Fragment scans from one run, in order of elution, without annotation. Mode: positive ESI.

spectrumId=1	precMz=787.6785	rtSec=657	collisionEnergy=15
mass/charge | norm. int.
--- | ---
787.672 | 10000
729.717 | 944
716.640 | 854
702.812 | 854
653.381 | 1169
551.505 | 764
546.856 | 854
545.457 | 2383
537.483 | 944
511.977 | 2068
511.463 | 1034
511.096 | 1753
509.453 | 1708
505.357 | 1079
472.505 | 719
470.118 | 809
451.471 | 989
449.341 | 1214
392.835 | 1664
379.818 | 1034
366.796 | 1169
364.845 | 719
341.110 | 1214
330.749 | 674
320.230 | 989
277.164 | 1304
243.940 | 719
158.963 | 1259
//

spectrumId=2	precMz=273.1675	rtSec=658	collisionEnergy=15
mass/charge | norm. int.
--- | ---
273.167 | 10000
234.224 | 2939
232.112 | 1925
230.139 | 1722
229.089 | 2432
216.173 | 2229
215.098 | 2026
189.110 | 5166
180.018 | 1520
179.177 | 2128
175.989 | 1621
163.816 | 1824
160.076 | 1925
146.097 | 3647
142.835 | 2216
131.062 | 2634
121.087 | 1520
//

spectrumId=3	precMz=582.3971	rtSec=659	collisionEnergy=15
mass/charge | norm. int.
--- | ---
582.401 | 10000
574.672 | 335
574.586 | 296
538.267 | 374
527.673 | 434
519.028 | 453
503.194 | 315
486.259 | 768
468.730 | 374
453.484 | 571
430.452 | 650
405.818 | 552
398.027 | 966
379.117 | 296
370.312 | 611
353.784 | 315
327.208 | 611
313.354 | 532
310.836 | 394
267.127 | 394
263.948 | 355
255.812 | 453
242.927 | 355
226.947 | 391
161.020 | 453
158.963 | 808
154.124 | 355
108.949 | 351
//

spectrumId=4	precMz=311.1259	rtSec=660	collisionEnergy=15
mass/charge | norm. int.
--- | ---
296.187 | 3000
281.886 | 3000
255.156 | 10000
230.733 | 4199
228.152 | 2800
215.111 | 4592
210.084 | 3201
207.084 | 4600
202.956 | 5400
197.095 | 3999
177.011 | 4399
//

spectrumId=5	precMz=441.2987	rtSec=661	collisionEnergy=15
mass/charge | norm. int.
--- | ---
441.300 | 10000
427.888 | 2676
412.853 | 4521
407.991 | 2583
403.092 | 2859
397.952 | 2583
391.960 | 2952
387.248 | 3230
386.301 | 3044
370.838 | 2952
340.311 | 2769
333.323 | 4150
330.685 | 3044
330.411 | 2952
326.034 | 3230
280.724 | 2859
276.053 | 3137
272.919 | 2583
271.127 | 3967
252.882 | 2769
245.738 | 3599
226.060 | 2676
223.114 | 3230
217.079 | 2490
217.060 | 3782
213.850 | 3782
142.905 | 2859
129.911 | 2490
//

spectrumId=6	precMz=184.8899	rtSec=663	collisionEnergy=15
mass/charge | norm. int.
--- | ---
172.110 | 7417
170.983 | 5439
158.095 | 9355
148.088 | 10000
145.075 | 5483
144.096 | 9678
115.052 | 4839
105.047 | 9033
//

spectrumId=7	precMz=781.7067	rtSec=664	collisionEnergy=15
mass/charge | norm. int.
--- | ---
781.717 | 2188
781.702 | 10000
775.909 | 498
663.627 | 720
620.136 | 914
619.449 | 415
619.372 | 471
538.511 | 443
538.189 | 415
537.482 | 1827
524.474 | 415
523.479 | 1744
523.458 | 415
519.052 | 471
512.840 | 720
510.895 | 803
509.461 | 1356
394.306 | 665
306.073 | 554
//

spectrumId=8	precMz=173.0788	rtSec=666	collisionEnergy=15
mass/charge | norm. int.
--- | ---
161.856 | 1473
161.120 | 1790
161.082 | 2502
158.096 | 10000
156.084 | 2737
146.181 | 1685
146.097 | 2737
145.080 | 1685
144.974 | 1578
144.887 | 2421
144.084 | 5054
143.073 | 2316
137.094 | 3999
135.092 | 3369
134.824 | 3999
134.069 | 2098
132.082 | 1685
124.940 | 2527
123.064 | 2316
118.058 | 3894
115.858 | 3052
115.019 | 2211
107.049 | 3894
//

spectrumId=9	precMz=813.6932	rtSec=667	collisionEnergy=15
mass/charge | norm. int.
--- | ---
813.693 | 10000
723.855 | 212
711.560 | 156
692.062 | 207
689.299 | 136
661.962 | 151
654.445 | 141
625.696 | 172
593.262 | 141
590.306 | 151
585.476 | 182
573.491 | 146
572.473 | 146
571.460 | 141
561.473 | 141
559.473 | 252
558.458 | 767
557.471 | 136
549.485 | 156
538.487 | 156
535.465 | 156
524.174 | 177
512.462 | 267
502.691 | 166
432.252 | 156
375.889 | 151
360.665 | 146
294.253 | 252
//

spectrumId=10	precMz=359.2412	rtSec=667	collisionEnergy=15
mass/charge | norm. int.
--- | ---
359.238 | 10000
333.949 | 612
330.187 | 476
319.168 | 363
303.201 | 408
275.861 | 453
266.855 | 363
258.101 | 612
255.159 | 431
252.151 | 431
239.070 | 340
186.086 | 657
163.029 | 340
135.091 | 521
//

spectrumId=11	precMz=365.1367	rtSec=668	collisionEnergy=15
mass/charge | norm. int.
--- | ---
344.024 | 10000
306.244 | 7881
299.707 | 8789
274.250 | 6968
185.186 | 5107
169.999 | 4243
//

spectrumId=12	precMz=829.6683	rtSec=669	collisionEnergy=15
mass/charge | norm. int.
--- | ---
829.668 | 10000
818.755 | 1780
785.027 | 1780
737.772 | 4185
717.223 | 1876
694.355 | 3464
690.999 | 2742
683.525 | 2983
647.159 | 2069
639.513 | 1924
577.753 | 1924
560.964 | 2598
560.200 | 2549
557.095 | 1780
529.286 | 1780
508.924 | 2839
494.185 | 1924
482.486 | 1829
469.575 | 1876
434.711 | 1732
365.681 | 2261
354.902 | 1780
354.664 | 2164
352.710 | 3896
301.184 | 1732
243.050 | 2598
233.977 | 3127
141.163 | 1683
//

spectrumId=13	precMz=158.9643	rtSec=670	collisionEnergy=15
mass/charge | norm. int.
--- | ---
142.845 | 9334
130.068 | 6336
109.011 | 10000
103.120 | 4667
//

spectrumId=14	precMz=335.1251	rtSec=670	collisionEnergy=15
mass/charge | norm. int.
--- | ---
276.090 | 4600
230.133 | 3401
216.141 | 3401
199.039 | 3000
177.165 | 4399
166.076 | 6602
151.150 | 10000
145.082 | 4399
118.067 | 3999
107.008 | 3201
101.072 | 7002
//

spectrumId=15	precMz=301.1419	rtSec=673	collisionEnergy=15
mass/charge | norm. int.
--- | ---
301.144 | 5000
255.157 | 5588
242.107 | 5588
232.209 | 5294
211.122 | 10000
204.144 | 7941
200.861 | 4412
187.098 | 5000
177.134 | 5882
146.099 | 4706
//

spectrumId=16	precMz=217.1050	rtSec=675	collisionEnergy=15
mass/charge | norm. int.
--- | ---
189.142 | 3489
189.067 | 5815
176.052 | 4883
170.098 | 8603
162.093 | 4805
149.082 | 6745
134.099 | 10000
123.093 | 4418
123.076 | 4789
120.953 | 3720
120.045 | 4652
115.052 | 4583
//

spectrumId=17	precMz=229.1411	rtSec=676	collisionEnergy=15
mass/charge | norm. int.
--- | ---
229.144 | 4167
189.138 | 4167
174.128 | 4443
173.101 | 6387
173.072 | 5000
163.097 | 6382
157.076 | 5278
156.009 | 3889
150.113 | 4414
149.081 | 4167
148.088 | 5000
148.077 | 4966
147.087 | 7778
146.100 | 6665
144.061 | 5557
107.062 | 10000
106.066 | 5278
//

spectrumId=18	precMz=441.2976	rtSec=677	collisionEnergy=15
mass/charge | norm. int.
--- | ---
421.284 | 6212
406.130 | 4698
394.315 | 6062
382.862 | 5000
376.898 | 4849
372.753 | 5606
356.248 | 6822
351.009 | 4698
329.850 | 5000
329.793 | 5154
328.787 | 4243
313.362 | 4394
300.682 | 5154
275.144 | 5606
271.850 | 4849
262.145 | 4243
261.184 | 10000
244.910 | 4394
236.051 | 4548
220.274 | 5154
170.920 | 5154
166.854 | 5455
165.883 | 5455
164.931 | 6671
153.117 | 7575
147.971 | 4849
141.159 | 4548
128.936 | 4548
//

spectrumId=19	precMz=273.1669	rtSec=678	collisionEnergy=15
mass/charge | norm. int.
--- | ---
273.171 | 10000
249.109 | 2830
239.895 | 3396
217.109 | 3396
204.104 | 5283
190.136 | 2830
176.122 | 3962
176.109 | 2830
175.120 | 5474
161.115 | 2642
147.114 | 8115
134.026 | 5283
//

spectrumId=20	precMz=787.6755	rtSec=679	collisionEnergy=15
mass/charge | norm. int.
--- | ---
787.673 | 10000
773.647 | 607
749.653 | 478
702.482 | 368
680.226 | 607
665.142 | 423
595.936 | 368
593.422 | 515
585.961 | 460
559.474 | 472
551.753 | 717
545.834 | 423
545.440 | 522
534.361 | 331
523.464 | 331
502.303 | 441
474.349 | 276
471.893 | 809
455.719 | 276
446.909 | 349
444.145 | 717
442.300 | 478
386.311 | 717
320.862 | 349
294.939 | 331
200.860 | 368
174.938 | 386
171.158 | 368
//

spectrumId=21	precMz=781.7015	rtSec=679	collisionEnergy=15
mass/charge | norm. int.
--- | ---
781.709 | 10000
777.449 | 1372
772.121 | 754
751.977 | 686
740.686 | 652
729.074 | 754
728.416 | 686
720.929 | 1063
705.717 | 1097
693.188 | 1166
671.591 | 892
633.622 | 1029
627.609 | 1166
574.230 | 926
537.892 | 994
537.487 | 1304
524.465 | 652
523.470 | 2571
510.455 | 789
509.453 | 1104
473.451 | 960
468.367 | 652
453.977 | 1783
402.443 | 1063
324.220 | 652
315.168 | 892
227.198 | 652
121.980 | 1097
//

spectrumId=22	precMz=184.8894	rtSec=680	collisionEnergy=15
mass/charge | norm. int.
--- | ---
169.079 | 8179
160.086 | 9541
152.058 | 8633
122.681 | 10000
//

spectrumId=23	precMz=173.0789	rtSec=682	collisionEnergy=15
mass/charge | norm. int.
--- | ---
168.977 | 2188
164.058 | 4531
161.066 | 2500
159.102 | 3574
159.095 | 3538
158.073 | 10000
157.072 | 2969
152.042 | 3281
151.171 | 3281
150.885 | 2969
144.083 | 7329
140.950 | 2344
138.064 | 3281
130.073 | 3423
130.067 | 5640
129.159 | 2500
118.895 | 4219
117.025 | 2642
115.053 | 2656
114.091 | 4688
106.926 | 3250
106.035 | 4062
//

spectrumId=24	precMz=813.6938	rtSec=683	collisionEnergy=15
mass/charge | norm. int.
--- | ---
813.692 | 10000
806.898 | 251
802.605 | 243
774.309 | 326
745.813 | 343
720.125 | 226
682.604 | 259
677.890 | 393
664.751 | 393
644.739 | 243
635.723 | 335
634.097 | 310
566.340 | 276
561.468 | 485
551.702 | 268
537.487 | 485
535.478 | 390
535.466 | 304
493.042 | 218
491.797 | 627
477.397 | 226
474.979 | 234
392.678 | 251
384.055 | 268
353.857 | 352
351.218 | 268
349.049 | 285
109.090 | 251
//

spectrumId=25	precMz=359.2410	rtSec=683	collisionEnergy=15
mass/charge | norm. int.
--- | ---
359.239 | 10000
344.789 | 296
341.813 | 259
326.836 | 185
320.705 | 185
282.285 | 445
280.908 | 370
268.294 | 259
247.241 | 395
233.797 | 618
229.097 | 198
212.105 | 209
146.021 | 358
//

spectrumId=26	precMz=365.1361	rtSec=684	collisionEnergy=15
mass/charge | norm. int.
--- | ---
365.138 | 10000
350.284 | 4695
283.991 | 3264
267.171 | 3877
244.096 | 3062
213.063 | 3469
201.007 | 6328
109.946 | 4285
//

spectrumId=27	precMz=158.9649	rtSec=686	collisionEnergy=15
mass/charge | norm. int.
--- | ---
157.086 | 7271
150.166 | 7271
143.071 | 5908
142.067 | 10000
132.057 | 5908
118.066 | 3408
103.052 | 3408
//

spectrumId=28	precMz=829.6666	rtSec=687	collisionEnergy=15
mass/charge | norm. int.
--- | ---
829.667 | 5889
822.723 | 2279
821.984 | 3037
745.597 | 5190
706.264 | 10000
671.731 | 4177
653.304 | 4304
620.670 | 3672
609.663 | 3418
583.866 | 2405
573.800 | 2405
573.179 | 2913
572.547 | 2405
560.220 | 2913
553.509 | 2152
552.231 | 7847
550.553 | 2279
510.990 | 2152
498.679 | 2786
420.243 | 2786
419.791 | 2405
419.092 | 2405
416.810 | 2532
396.947 | 5190
372.895 | 3672
293.207 | 2405
184.892 | 2786
135.116 | 2913
//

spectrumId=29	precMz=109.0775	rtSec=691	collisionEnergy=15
mass/charge | norm. int.
--- | ---
108.309 | 5356
108.081 | 10000
//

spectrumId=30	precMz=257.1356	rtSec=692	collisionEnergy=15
mass/charge | norm. int.
--- | ---
218.261 | 4634
218.164 | 10000
188.147 | 8291
186.105 | 3660
184.111 | 6343
146.084 | 6343
146.061 | 9512
114.093 | 8496
//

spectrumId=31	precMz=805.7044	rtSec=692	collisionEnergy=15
mass/charge | norm. int.
--- | ---
805.713 | 10000
694.171 | 1078
675.440 | 924
621.391 | 975
564.663 | 1232
563.502 | 924
562.763 | 770
551.488 | 1694
550.464 | 770
549.482 | 1580
549.462 | 2896
539.518 | 822
537.488 | 5322
537.477 | 1040
536.479 | 1027
523.475 | 822
521.510 | 975
508.184 | 770
448.777 | 1027
442.493 | 975
436.833 | 1746
433.381 | 1334
401.915 | 1541
318.093 | 975
311.261 | 924
121.101 | 2825
108.947 | 770
104.933 | 2617
//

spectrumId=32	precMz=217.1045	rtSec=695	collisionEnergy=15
mass/charge | norm. int.
--- | ---
217.103 | 7607
211.972 | 4565
211.231 | 3694
187.074 | 10000
179.126 | 3044
176.118 | 4131
159.055 | 4338
156.093 | 3696
146.105 | 4565
134.097 | 5220
121.102 | 3262
121.061 | 3262
//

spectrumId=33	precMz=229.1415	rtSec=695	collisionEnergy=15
mass/charge | norm. int.
--- | ---
229.143 | 9185
217.951 | 2209
217.088 | 2209
214.131 | 2673
199.138 | 3022
189.122 | 1744
189.114 | 10000
189.074 | 1976
188.084 | 1627
186.081 | 4419
171.074 | 2559
163.085 | 3489
160.091 | 6509
158.158 | 2434
148.087 | 2092
124.086 | 3022
120.054 | 4419
104.050 | 2209
//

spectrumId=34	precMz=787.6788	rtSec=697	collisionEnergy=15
mass/charge | norm. int.
--- | ---
787.675 | 10000
772.164 | 812
764.664 | 934
763.801 | 1015
733.862 | 751
682.256 | 853
678.483 | 914
597.777 | 975
562.013 | 914
537.485 | 914
531.445 | 1014
529.415 | 812
505.490 | 833
492.981 | 914
489.738 | 1056
484.274 | 771
433.846 | 731
416.901 | 751
401.222 | 853
366.151 | 1015
340.153 | 792
336.726 | 751
334.230 | 1015
287.895 | 934
259.297 | 710
175.999 | 731
140.835 | 792
135.898 | 1056
//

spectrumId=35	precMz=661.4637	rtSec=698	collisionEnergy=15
mass/charge | norm. int.
--- | ---
661.472 | 10000
661.456 | 4521
653.817 | 1665
646.817 | 1156
640.863 | 1110
613.950 | 1342
603.489 | 1064
592.925 | 879
576.083 | 879
570.424 | 1342
564.696 | 1526
530.151 | 1110
525.416 | 971
517.097 | 1110
500.759 | 1249
495.262 | 925
489.353 | 2498
481.388 | 2683
462.995 | 1433
462.375 | 1017
433.364 | 879
388.954 | 925
314.141 | 1249
304.128 | 1202
289.208 | 1295
263.093 | 1249
210.946 | 925
201.254 | 879
//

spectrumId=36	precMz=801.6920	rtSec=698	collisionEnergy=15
mass/charge | norm. int.
--- | ---
801.702 | 10000
801.681 | 6436
733.086 | 878
681.041 | 1038
660.456 | 1198
630.738 | 878
621.630 | 998
600.267 | 878
551.508 | 1797
545.462 | 1198
541.961 | 998
539.490 | 919
537.472 | 839
531.425 | 878
529.963 | 798
527.391 | 798
526.191 | 958
523.470 | 2396
495.443 | 1158
477.115 | 798
448.004 | 2396
425.023 | 798
389.081 | 958
372.676 | 1118
369.030 | 839
365.199 | 919
331.953 | 1038
259.020 | 839
//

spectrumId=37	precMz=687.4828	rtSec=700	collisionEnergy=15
mass/charge | norm. int.
--- | ---
621.519 | 4773
597.571 | 4092
548.562 | 3635
474.372 | 3408
463.276 | 5229
423.737 | 4319
406.223 | 5684
395.174 | 7046
393.055 | 3635
364.761 | 7500
281.050 | 3635
240.138 | 4502
225.038 | 5684
206.893 | 10000
109.103 | 3181
//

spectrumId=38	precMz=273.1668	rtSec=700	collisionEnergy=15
mass/charge | norm. int.
--- | ---
273.170 | 5342
273.163 | 10000
242.192 | 1714
237.821 | 3201
230.147 | 1714
230.109 | 3428
191.089 | 2515
189.115 | 1600
185.110 | 3086
181.075 | 2172
179.830 | 2172
177.122 | 1600
165.202 | 2285
155.997 | 2629
149.067 | 3428
147.103 | 2377
146.095 | 2400
142.067 | 4570
135.093 | 1829
108.068 | 5601
//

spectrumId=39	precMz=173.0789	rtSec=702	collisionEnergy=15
mass/charge | norm. int.
--- | ---
173.081 | 3542
168.116 | 4133
163.065 | 4919
160.060 | 3936
158.098 | 6689
157.041 | 6689
156.086 | 4919
153.978 | 3525
148.084 | 3542
145.088 | 5508
144.932 | 6890
143.118 | 3542
142.002 | 2952
136.969 | 2952
136.125 | 4329
130.067 | 2754
128.063 | 3738
123.881 | 2952
120.945 | 7871
120.129 | 3875
119.090 | 2952
118.151 | 10000
112.106 | 3542
110.005 | 2952
//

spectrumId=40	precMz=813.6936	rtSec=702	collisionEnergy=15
mass/charge | norm. int.
--- | ---
813.690 | 10000
773.862 | 261
705.685 | 448
682.894 | 271
679.105 | 336
652.270 | 289
649.727 | 476
585.495 | 271
573.798 | 439
563.508 | 420
559.475 | 411
550.486 | 299
549.488 | 347
538.486 | 319
535.472 | 401
517.496 | 289
500.719 | 261
490.890 | 271
476.862 | 271
413.839 | 523
411.018 | 345
351.950 | 243
338.659 | 327
316.946 | 271
281.059 | 243
193.769 | 308
135.008 | 411
121.101 | 382
//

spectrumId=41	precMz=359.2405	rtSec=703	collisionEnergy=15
mass/charge | norm. int.
--- | ---
359.241 | 10000
349.916 | 566
344.267 | 991
328.145 | 590
317.126 | 448
289.180 | 755
267.314 | 802
262.136 | 472
249.197 | 566
225.164 | 707
177.853 | 566
130.160 | 944
117.074 | 849
//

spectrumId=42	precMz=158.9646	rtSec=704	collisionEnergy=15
mass/charge | norm. int.
--- | ---
149.990 | 7662
145.087 | 10000
143.075 | 5507
142.066 | 6598
131.050 | 3406
115.053 | 4680
//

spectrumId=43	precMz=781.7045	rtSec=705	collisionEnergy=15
mass/charge | norm. int.
--- | ---
781.709 | 10000
781.693 | 7163
742.617 | 1648
727.402 | 2150
695.932 | 1362
677.248 | 1362
675.097 | 1362
671.784 | 1541
609.896 | 1326
575.707 | 2222
546.698 | 1398
523.466 | 2007
458.870 | 1470
451.689 | 1505
436.110 | 1541
419.928 | 1685
395.098 | 1326
385.081 | 1398
381.268 | 1362
358.745 | 1720
351.287 | 2366
295.090 | 1685
259.934 | 1398
254.969 | 1935
168.894 | 2401
136.132 | 1827
134.899 | 1362
113.084 | 1398
//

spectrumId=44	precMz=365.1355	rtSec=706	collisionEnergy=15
mass/charge | norm. int.
--- | ---
335.736 | 3416
311.176 | 4146
311.085 | 4146
284.148 | 7075
279.060 | 3901
238.128 | 6831
222.130 | 10000
195.109 | 4146
184.895 | 8291
170.942 | 3879
161.151 | 3660
138.872 | 5366
105.034 | 4360
//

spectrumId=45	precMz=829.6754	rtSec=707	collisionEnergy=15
mass/charge | norm. int.
--- | ---
829.663 | 10000
827.670 | 1858
769.695 | 1748
750.701 | 929
699.636 | 1257
694.524 | 820
692.130 | 1202
691.655 | 1257
679.922 | 929
665.607 | 820
664.523 | 1038
658.065 | 765
643.530 | 1639
573.439 | 765
552.508 | 1694
549.353 | 1147
472.370 | 765
427.335 | 820
402.237 | 1530
391.152 | 1038
355.074 | 2952
354.977 | 1584
352.837 | 874
304.038 | 929
181.086 | 765
123.942 | 1202
//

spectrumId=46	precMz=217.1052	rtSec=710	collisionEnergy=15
mass/charge | norm. int.
--- | ---
217.104 | 10000
177.072 | 1963
176.119 | 1401
175.116 | 3179
174.128 | 2056
165.984 | 2710
160.101 | 2242
148.089 | 2056
146.100 | 2430
146.074 | 2617
138.924 | 1309
136.064 | 1401
128.063 | 1589
//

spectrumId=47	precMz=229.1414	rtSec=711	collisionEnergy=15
mass/charge | norm. int.
--- | ---
229.139 | 7915
213.093 | 4792
201.103 | 3542
189.157 | 5835
175.100 | 3333
175.062 | 7500
174.077 | 5415
173.095 | 3125
172.086 | 5835
170.098 | 3750
170.087 | 3958
158.095 | 5000
150.046 | 4375
148.086 | 10000
144.065 | 4375
135.045 | 4583
132.082 | 3125
128.061 | 5625
117.940 | 9790
108.070 | 6250
105.045 | 3333
//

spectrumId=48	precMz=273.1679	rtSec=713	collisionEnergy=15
mass/charge | norm. int.
--- | ---
273.168 | 10000
271.067 | 2389
257.883 | 2185
255.804 | 3618
252.873 | 2935
234.266 | 2321
217.961 | 1843
215.999 | 2117
208.966 | 1980
205.825 | 2185
201.969 | 2527
200.983 | 2321
200.074 | 2457
194.976 | 1980
193.088 | 1638
190.111 | 1980
187.912 | 2117
185.230 | 1570
184.034 | 1431
177.125 | 1570
175.079 | 1433
173.108 | 2300
162.011 | 1912
161.858 | 2457
158.890 | 2664
149.157 | 1638
126.831 | 1707
105.028 | 2185
//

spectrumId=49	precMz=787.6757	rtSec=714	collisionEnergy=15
mass/charge | norm. int.
--- | ---
787.670 | 10000
785.623 | 1075
769.640 | 827
759.758 | 827
736.706 | 1199
677.646 | 786
671.133 | 869
652.440 | 1530
641.132 | 786
617.506 | 827
591.348 | 1282
550.966 | 951
550.224 | 786
540.986 | 2068
511.261 | 910
509.458 | 1282
484.317 | 992
460.165 | 2109
448.763 | 2357
432.831 | 1199
385.912 | 745
339.973 | 951
259.824 | 1075
186.888 | 904
158.965 | 786
154.203 | 1195
135.180 | 951
109.104 | 2440
//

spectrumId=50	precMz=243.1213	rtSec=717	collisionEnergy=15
mass/charge | norm. int.
--- | ---
237.875 | 3833
227.825 | 3000
226.106 | 3667
225.113 | 8335
219.777 | 4500
218.787 | 7500
216.963 | 3000
213.799 | 5835
206.913 | 5498
199.042 | 5166
192.121 | 3667
191.975 | 4834
189.100 | 3833
186.013 | 7666
183.839 | 3000
179.108 | 3667
176.783 | 5498
175.101 | 5000
160.085 | 3833
148.189 | 3167
148.088 | 8169
147.131 | 4333
147.079 | 4333
146.076 | 3101
129.876 | 3833
121.140 | 4333
115.914 | 4792
109.042 | 10000
//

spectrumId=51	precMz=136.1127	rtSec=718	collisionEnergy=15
mass/charge | norm. int.
--- | ---
136.115 | 5747
108.003 | 3191
107.079 | 10000
//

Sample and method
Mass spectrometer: Waters SYNAPT G2-S
